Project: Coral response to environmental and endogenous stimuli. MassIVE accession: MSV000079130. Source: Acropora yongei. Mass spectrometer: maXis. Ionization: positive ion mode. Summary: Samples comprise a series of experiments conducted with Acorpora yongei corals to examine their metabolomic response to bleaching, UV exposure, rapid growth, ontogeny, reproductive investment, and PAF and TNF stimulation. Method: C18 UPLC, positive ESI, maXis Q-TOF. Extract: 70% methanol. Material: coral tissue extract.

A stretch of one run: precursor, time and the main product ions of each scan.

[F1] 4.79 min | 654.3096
111.045:15 145.070:16 161.097:43 162.019:15 179.046:26 232.133:15 277.109:24 315.194:20 322.108:19 333.208:15 347.186:22 363.223:18 364.183:16 365.190:16 381.186:15 386.235:15 493.237:100 494.243:35 549.263:15 572.817:18 593.088:15 654.309:20

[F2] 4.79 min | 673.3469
133.101:36 153.092:23 157.096:30 169.103:22 173.132:30 190.130:23 227.177:24 229.119:23 235.107:22 257.191:100 329.208:23 331.225:33 336.179:21 339.127:35 346.115:23 347.225:33 348.217:36 349.235:42 350.234:33 391.202:22 426.036:23 459.911:22

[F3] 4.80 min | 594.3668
104.107:29 132.102:25 178.107:8 184.070:10 187.982:5 265.081:9 269.201:8 306.149:5 307.172:5 315.194:9 413.232:6 416.225:7 421.358:5 537.211:8 558.341:14 559.368:5 574.335:11 576.355:44 577.355:9 578.354:9 592.352:25 594.362:100

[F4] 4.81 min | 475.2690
98.061:17 157.024:15 183.038:14 205.086:13 209.110:14 213.077:15 225.077:16 239.134:17 248.139:13 250.181:17 255.049:16 256.051:13 265.145:16 272.159:14 277.026:17 307.148:13 338.999:14 342.007:15 367.171:16 407.162:13 473.248:24 475.265:100

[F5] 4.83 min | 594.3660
86.095:19 104.105:42 132.104:37 139.013:15 144.066:14 184.076:30 201.088:14 211.072:15 233.079:15 277.149:14 293.148:14 386.211:19 411.159:16 414.227:14 417.234:15 429.011:14 431.186:16 561.362:16 576.352:31 577.347:20 592.349:100 594.366:93

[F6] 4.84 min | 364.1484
101.029:22 107.049:31 109.100:22 119.084:32 133.102:22 152.061:21 158.999:41 161.094:30 170.995:31 176.036:22 177.163:21 185.131:24 201.087:38 202.094:26 217.084:36 219.053:29 229.197:31 282.112:22 283.118:100 293.054:45 311.059:33 321.043:25

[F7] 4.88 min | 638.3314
103.039:22 103.055:20 120.080:91 121.081:30 129.100:55 151.108:30 171.117:23 184.071:100 185.077:33 201.087:20 232.171:36 241.142:30 242.151:25 271.072:20 295.207:32 306.207:33 310.160:20 313.228:19 350.197:30 373.120:20 403.281:39 416.279:33

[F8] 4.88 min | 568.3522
95.092:26 104.107:48 120.089:26 130.067:23 132.101:47 133.982:24 152.081:27 184.074:43 185.090:26 232.927:24 255.137:23 277.141:100 278.136:26 289.102:22 302.155:22 314.176:25 315.156:58 386.105:24 408.471:26 534.328:23 550.337:27 553.313:25

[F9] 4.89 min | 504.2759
107.051:25 109.106:24 136.077:20 138.065:23 144.015:24 144.065:46 151.110:19 162.021:91 179.049:32 189.040:20 212.134:20 240.176:31 245.063:23 295.136:20 301.150:20 336.394:21 343.208:100 344.206:21 377.051:22 393.202:20 471.231:66 473.231:26

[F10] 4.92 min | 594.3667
104.106:28 120.081:11 132.100:26 137.062:13 181.054:7 184.077:8 219.140:9 240.987:7 285.187:16 303.198:21 304.195:9 305.201:8 340.055:9 377.231:20 389.060:8 389.107:8 409.257:10 438.024:8 576.374:10 577.351:9 592.349:42 594.359:100

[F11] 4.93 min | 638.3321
91.056:18 98.983:21 104.115:16 119.084:17 120.081:31 129.103:42 130.104:19 174.033:15 184.072:100 185.077:17 200.141:29 201.113:22 205.126:16 241.138:71 315.091:16 327.249:16 346.045:17 386.145:15 403.290:36 408.136:29 484.188:16 565.359:17

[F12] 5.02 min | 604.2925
119.082:6 137.097:11 149.096:6 151.113:7 155.106:11 157.104:7 167.102:7 184.073:100 185.075:20 189.123:6 213.123:5 215.143:6 241.140:6 292.088:5 327.231:8 345.246:7 346.249:7 387.181:5 401.269:7 402.273:7 403.278:6 419.279:15

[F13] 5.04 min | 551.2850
104.104:11 127.035:7 139.075:7 146.978:7 202.045:6 203.040:9 213.159:8 227.063:7 291.106:7 291.137:6 315.095:9 320.238:7 347.868:7 353.017:6 358.136:12 359.132:9 361.130:6 367.174:7 450.866:7 488.973:7 549.266:100 551.279:66

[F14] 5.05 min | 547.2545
173.094:26 175.034:27 184.078:42 187.080:24 214.148:24 231.051:25 240.080:24 293.958:24 313.176:23 327.105:28 357.105:23 358.122:46 359.129:54 387.214:40 388.236:24 390.003:27 396.819:26 397.232:26 441.176:27 453.418:24 507.061:25 547.249:100

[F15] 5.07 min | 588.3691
91.058:8 98.979:9 113.057:8 145.105:9 173.099:14 184.073:100 215.133:8 216.156:9 217.117:8 235.208:8 261.056:9 294.030:9 365.103:8 399.162:9 403.276:10 411.272:8 418.243:8 419.135:8 429.993:9 455.157:8 537.356:8 572.341:9

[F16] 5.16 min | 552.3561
104.107:74 105.109:13 125.001:10 132.101:44 178.105:8 184.074:41 225.053:9 234.131:12 290.088:8 362.213:7 386.935:7 412.872:8 417.230:7 497.224:7 522.217:8 534.341:84 535.349:50 536.342:10 549.263:23 550.266:24 550.336:11 552.351:100

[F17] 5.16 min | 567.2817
201.034:8 209.130:9 225.083:10 230.078:8 244.090:8 262.153:9 280.205:8 281.155:8 334.216:8 341.105:8 358.124:9 406.263:9 412.165:8 432.200:11 439.028:8 439.158:40 441.101:9 441.172:100 442.174:25 452.080:9 533.336:10 549.258:8

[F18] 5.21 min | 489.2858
98.975:6 133.104:5 148.124:6 149.092:6 149.131:13 169.085:6 173.126:8 187.042:5 189.015:7 197.047:5 215.176:9 226.015:5 233.191:11 251.125:9 264.058:5 264.139:5 266.180:6 363.139:5 446.246:5 464.232:5 487.109:6 489.281:100

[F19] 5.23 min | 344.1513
91.058:13 136.045:13 147.034:23 155.027:14 156.035:100 158.033:14 158.997:13 176.042:14 189.043:13 201.003:13 219.020:15 219.051:20 227.018:13 228.057:36 261.130:13 263.120:37 264.123:13 265.087:14 290.153:18 293.051:30 311.063:18 344.154:40

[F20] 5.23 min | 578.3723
95.055:10 104.106:64 132.103:18 137.094:12 143.007:10 183.825:11 184.073:94 185.080:39 186.075:18 263.120:13 307.015:11 336.074:13 349.164:12 375.253:11 405.195:10 445.259:11 449.212:14 519.219:17 560.357:70 561.364:25 575.290:14 578.365:100

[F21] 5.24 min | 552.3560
97.027:8 101.021:8 104.106:75 105.108:11 132.102:36 133.101:11 143.072:8 184.076:23 186.066:10 291.041:8 306.152:10 331.156:8 337.147:9 422.185:15 465.794:9 518.875:8 534.341:71 535.347:27 536.355:16 549.277:11 550.339:51 552.352:100

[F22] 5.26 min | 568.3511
104.105:11 105.067:6 132.102:6 133.101:6 180.046:5 183.109:4 184.072:11 185.042:4 209.064:5 255.087:4 270.071:5 296.115:4 306.150:5 362.154:5 377.214:4 399.152:5 441.015:4 442.243:100 443.020:5 443.244:20 444.238:8 534.344:5

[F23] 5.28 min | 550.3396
104.105:85 132.102:37 153.086:10 159.116:18 184.078:10 185.050:11 187.051:11 215.142:11 221.114:10 227.133:10 262.924:11 300.122:10 305.145:12 355.156:10 371.236:11 386.036:14 392.203:11 404.475:13 466.237:13 477.220:11 535.346:12 550.332:100

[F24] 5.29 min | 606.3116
133.105:19 135.115:17 139.115:25 146.979:29 173.022:19 184.072:58 228.150:16 241.142:31 267.162:25 281.174:47 293.218:17 385.279:25 403.284:40 404.285:17 421.295:32 423.249:100 424.257:37 547.241:92 548.253:42 576.333:18 604.362:24 606.320:28

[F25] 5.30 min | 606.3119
97.064:37 106.049:30 107.084:30 121.100:40 129.075:37 131.086:30 146.983:29 161.133:30 167.107:34 169.100:30 183.117:32 184.075:56 210.148:32 239.160:33 241.143:56 245.154:35 255.158:30 269.228:30 421.297:40 423.250:100 424.254:52 547.239:77

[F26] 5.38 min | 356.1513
105.067:21 119.087:20 147.031:39 153.067:20 156.035:42 163.112:21 170.998:32 175.021:20 191.027:20 192.053:20 215.025:21 220.068:20 228.061:32 275.122:100 277.119:23 284.130:24 293.054:58 313.151:27 314.147:44 331.154:32 337.176:22 356.150:27

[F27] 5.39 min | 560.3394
104.107:10 127.037:4 132.104:3 135.083:3 135.118:4 163.109:4 177.086:4 184.073:100 185.074:10 211.037:3 258.110:6 265.061:3 269.075:4 321.171:3 399.249:3 439.251:5 519.212:5 524.316:4 540.306:4 542.312:10 544.358:21 545.363:5

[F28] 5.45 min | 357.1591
131.001:20 147.030:51 156.036:90 158.996:21 177.006:12 182.033:16 194.097:12 195.100:15 201.005:14 203.022:15 219.050:28 228.055:49 237.062:27 261.029:12 275.123:12 276.128:100 277.132:13 293.053:39 311.062:26 315.162:16 355.183:16 357.157:56

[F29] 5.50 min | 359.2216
91.056:26 93.077:31 98.974:39 117.068:24 119.084:46 131.001:100 136.056:26 138.032:24 142.064:25 146.019:26 149.013:61 156.037:30 156.977:26 157.074:24 164.993:24 167.068:24 171.081:24 201.076:26 203.021:24 293.053:72 315.162:44 316.170:24

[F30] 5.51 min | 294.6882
107.082:10 109.104:9 121.105:11 125.000:33 130.081:9 133.104:14 149.094:15 151.113:9 163.962:11 166.035:10 177.065:10 179.143:14 179.168:9 181.148:9 184.073:100 185.076:9 189.125:19 202.142:9 203.159:10 234.083:10 247.208:15 247.963:11

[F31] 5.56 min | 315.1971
106.072:15 117.070:25 119.049:16 132.057:15 133.065:24 134.107:17 135.080:15 136.930:100 143.083:27 145.103:23 148.093:16 155.105:21 161.102:17 179.143:22 180.147:15 183.085:15 183.128:16 185.142:17 189.169:15 210.965:22 212.995:16 243.087:15

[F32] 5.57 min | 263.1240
97.030:22 97.101:22 103.017:17 105.019:38 109.021:33 110.020:17 112.989:43 120.025:18 127.037:22 131.002:100 138.023:21 147.030:56 149.011:89 156.034:59 157.035:19 159.000:18 175.029:18 178.097:18 191.018:28 205.038:24 227.025:19 233.033:47

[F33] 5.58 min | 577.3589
104.106:86 107.049:17 132.101:61 133.099:14 158.996:14 179.105:15 184.069:39 185.092:14 201.174:15 203.040:15 203.176:15 239.082:18 374.063:15 375.211:17 396.150:14 399.264:18 462.481:14 521.045:18 560.359:18 561.363:14 575.283:19 577.357:100

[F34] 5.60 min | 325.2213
91.055:27 117.067:58 121.098:26 128.057:28 129.068:100 131.088:48 136.932:36 142.076:45 143.085:27 155.085:70 156.092:27 159.114:34 167.034:26 183.117:47 185.134:48 192.955:46 203.105:34 216.142:30 255.149:34 262.937:41 265.208:30 279.982:27

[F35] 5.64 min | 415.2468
105.072:25 117.071:21 119.084:100 120.092:16 129.052:20 133.099:27 135.081:21 147.007:15 173.089:15 181.101:30 183.119:24 198.096:15 206.177:16 223.161:15 298.150:16 301.074:17 305.138:23 313.137:25 329.136:16 344.150:16 355.159:19 415.246:36

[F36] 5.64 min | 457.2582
123.076:15 131.004:16 131.048:15 149.136:15 156.039:15 161.100:16 185.085:15 192.965:15 217.008:15 219.133:15 235.117:17 279.122:39 284.090:16 289.152:16 295.250:16 306.886:16 335.130:16 354.372:16 379.176:15 393.943:18 414.835:18 457.256:100

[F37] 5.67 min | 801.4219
185.111:7 221.159:7 252.175:8 292.122:7 331.227:25 332.232:13 359.160:8 383.191:7 384.190:10 385.198:9 387.211:36 389.226:11 391.243:11 391.427:7 399.226:7 421.265:7 435.268:10 437.196:100 437.280:10 438.191:22 457.288:8 549.243:9

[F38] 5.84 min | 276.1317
97.032:16 99.986:27 112.994:33 115.021:17 117.073:29 119.017:18 131.001:86 138.030:20 143.003:24 147.031:45 148.044:17 149.014:36 156.037:100 159.120:20 161.070:18 162.944:20 170.997:18 173.012:17 175.045:17 175.108:20 191.023:17 235.040:20

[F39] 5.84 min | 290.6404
91.053:25 104.108:51 119.085:42 124.999:52 131.001:33 136.930:46 139.026:26 142.078:30 162.947:54 167.049:27 168.024:35 180.954:33 181.029:28 183.122:27 184.075:100 192.958:71 208.122:42 210.964:44 224.102:35 235.034:27 236.981:36 242.082:25

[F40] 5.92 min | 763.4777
103.054:12 267.169:12 271.135:13 283.212:12 290.149:12 365.206:11 369.193:18 371.216:36 372.222:38 374.179:12 385.149:12 385.199:25 387.223:15 403.243:100 404.249:15 405.257:11 413.232:13 415.246:50 416.248:12 417.254:16 447.214:12 588.228:11

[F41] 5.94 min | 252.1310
92.001:14 98.975:15 100.993:12 109.023:13 115.030:12 118.028:12 131.001:100 132.020:13 138.032:19 141.029:14 145.061:14 146.024:13 147.032:27 149.012:29 152.986:12 153.005:12 156.034:22 175.030:12 177.020:20 183.068:15 199.061:14 205.121:13

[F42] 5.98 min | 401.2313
107.049:15 110.014:21 125.097:15 133.104:26 143.086:15 146.063:15 164.102:15 191.067:15 198.035:15 207.175:15 225.050:14 240.111:17 253.157:14 267.205:17 289.083:14 293.055:14 301.141:100 302.146:21 317.137:52 318.134:17 332.156:46 401.234:14

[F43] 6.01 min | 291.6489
104.107:75 118.918:25 119.084:20 124.998:67 131.005:25 158.041:17 162.946:39 167.037:17 180.953:29 181.027:37 184.073:100 198.966:27 200.014:18 208.004:23 223.063:25 224.102:25 228.977:22 236.985:17 240.034:18 240.099:59 245.083:28 255.132:23

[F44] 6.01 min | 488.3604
93.073:23 104.106:66 111.077:24 132.101:30 135.118:18 146.101:18 147.087:20 150.126:20 167.114:23 184.073:87 185.082:29 213.883:17 216.071:17 239.017:18 267.126:20 292.160:23 333.138:18 353.129:17 367.191:37 471.317:23 481.119:17 488.356:100

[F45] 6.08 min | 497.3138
93.069:25 95.084:37 97.028:100 109.028:38 110.066:33 115.038:35 117.067:33 127.040:70 129.053:71 129.068:33 135.116:70 145.048:31 163.147:58 177.163:37 187.147:35 239.134:25 243.214:68 244.222:33 261.224:54 293.130:31 335.257:42 336.266:64

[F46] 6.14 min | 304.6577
104.106:13 118.918:10 125.000:32 130.027:9 130.999:8 135.930:7 162.946:14 165.031:8 166.061:11 181.026:48 184.073:100 192.957:12 193.048:7 198.964:12 226.015:8 233.090:9 233.116:8 236.986:7 240.030:7 240.099:73 273.116:7 296.065:9

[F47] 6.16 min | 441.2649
91.056:7 93.070:7 104.105:7 112.992:8 121.102:8 146.106:8 148.111:9 171.120:12 178.160:8 179.107:7 181.158:7 184.073:11 197.043:7 213.042:10 213.100:7 219.006:8 221.046:10 277.142:7 331.154:11 350.251:9 357.078:8 441.259:100

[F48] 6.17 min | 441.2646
97.062:9 98.973:8 108.089:8 119.084:9 133.103:9 138.980:8 145.102:9 152.064:8 173.079:11 185.055:9 202.073:8 223.146:11 237.110:10 266.122:8 280.181:8 305.159:8 331.155:9 367.170:8 368.262:15 369.271:9 431.140:8 441.258:100

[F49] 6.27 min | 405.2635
106.067:35 117.069:60 118.072:34 119.085:35 121.100:38 129.070:31 131.085:65 143.085:47 145.101:46 157.100:40 159.115:48 161.129:37 173.135:40 200.149:36 201.159:31 211.146:44 293.229:34 339.161:100 340.162:29 357.170:52 403.247:35 405.261:64

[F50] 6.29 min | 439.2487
97.100:6 98.984:32 106.012:6 113.144:6 131.086:10 149.012:6 155.009:8 173.023:8 184.073:13 198.096:7 200.093:6 215.101:6 240.102:12 252.127:6 266.286:11 269.150:8 284.296:10 315.125:6 321.213:11 339.222:7 369.199:6 439.248:100

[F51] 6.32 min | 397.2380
91.071:47 105.089:30 107.069:37 119.108:26 121.122:26 129.095:21 131.111:53 136.958:38 149.159:27 159.116:21 161.994:39 180.006:37 183.071:22 184.104:22 189.163:31 237.134:21 249.128:41 272.211:22 273.164:22 339.229:100 340.229:43 357.241:57

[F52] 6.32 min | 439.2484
99.001:4 104.127:8 109.044:3 125.055:3 131.110:3 133.127:3 147.059:2 155.040:11 156.071:4 173.054:3 175.076:2 181.057:3 211.031:2 227.185:3 254.129:3 266.334:100 269.708:3 284.350:28 285.354:3 339.284:3 361.270:3 420.367:4

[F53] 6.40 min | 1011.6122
105.104:3 184.074:12 260.056:4 266.287:6 389.306:26 390.307:11 420.286:4 438.296:100 439.300:13 440.138:3 440.302:4 460.288:3 556.309:3 572.371:50 572.453:4 573.372:18 574.313:25 574.373:8 575.315:10 576.323:4 594.346:4 595.353:5

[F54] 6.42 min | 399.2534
107.084:16 111.083:18 129.069:28 137.051:16 140.039:16 144.103:100 156.031:17 191.156:16 192.109:16 197.134:16 201.045:17 214.014:17 221.121:23 239.236:30 242.082:16 257.122:16 257.242:22 291.093:16 317.083:17 341.270:53 347.138:16 371.224:24

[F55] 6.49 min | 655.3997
185.131:8 260.930:9 265.184:8 277.145:9 303.153:8 312.672:9 337.181:8 339.192:100 340.195:65 341.206:11 361.113:8 363.094:8 377.199:8 389.211:8 389.299:11 392.167:8 425.158:9 428.220:8 431.186:9 494.693:9 588.324:8 653.258:9

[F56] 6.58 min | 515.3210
104.107:12 121.062:14 125.000:13 140.071:14 146.983:12 155.010:13 181.049:13 184.075:23 185.078:16 186.045:13 191.022:14 203.025:14 215.142:13 225.050:15 247.065:12 292.316:13 293.300:13 342.102:13 360.191:14 375.187:14 408.029:13 515.317:100

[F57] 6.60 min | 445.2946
101.947:15 172.090:16 197.083:14 223.122:14 229.071:18 234.979:14 252.133:16 253.072:15 283.084:14 283.147:14 304.144:16 307.018:15 333.136:15 345.164:14 351.176:15 365.173:21 399.248:24 412.241:16 418.947:16 429.242:16 443.241:100 445.290:86

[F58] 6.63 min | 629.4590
105.070:32 107.085:29 119.087:31 121.101:35 133.101:57 145.102:25 147.117:34 149.095:64 149.135:31 171.121:29 173.097:27 175.147:32 185.133:26 207.137:25 213.164:34 245.150:25 247.167:28 367.228:33 391.259:27 527.380:29 611.442:25 629.455:100

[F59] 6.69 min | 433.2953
111.117:7 114.041:9 158.106:8 167.032:8 167.147:7 184.074:11 211.028:8 221.107:11 223.060:8 228.975:7 235.104:8 237.012:8 258.093:10 263.163:7 265.071:13 315.164:16 316.162:12 333.176:13 355.166:9 377.268:8 404.288:12 433.291:100

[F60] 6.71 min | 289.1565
93.073:25 101.039:23 103.054:26 104.990:20 105.070:84 106.071:23 107.083:42 107.101:21 117.069:64 119.085:100 129.070:23 133.100:59 143.084:37 145.069:21 145.101:51 151.045:24 155.085:23 161.132:22 162.137:24 173.135:45 184.068:26 265.112:28
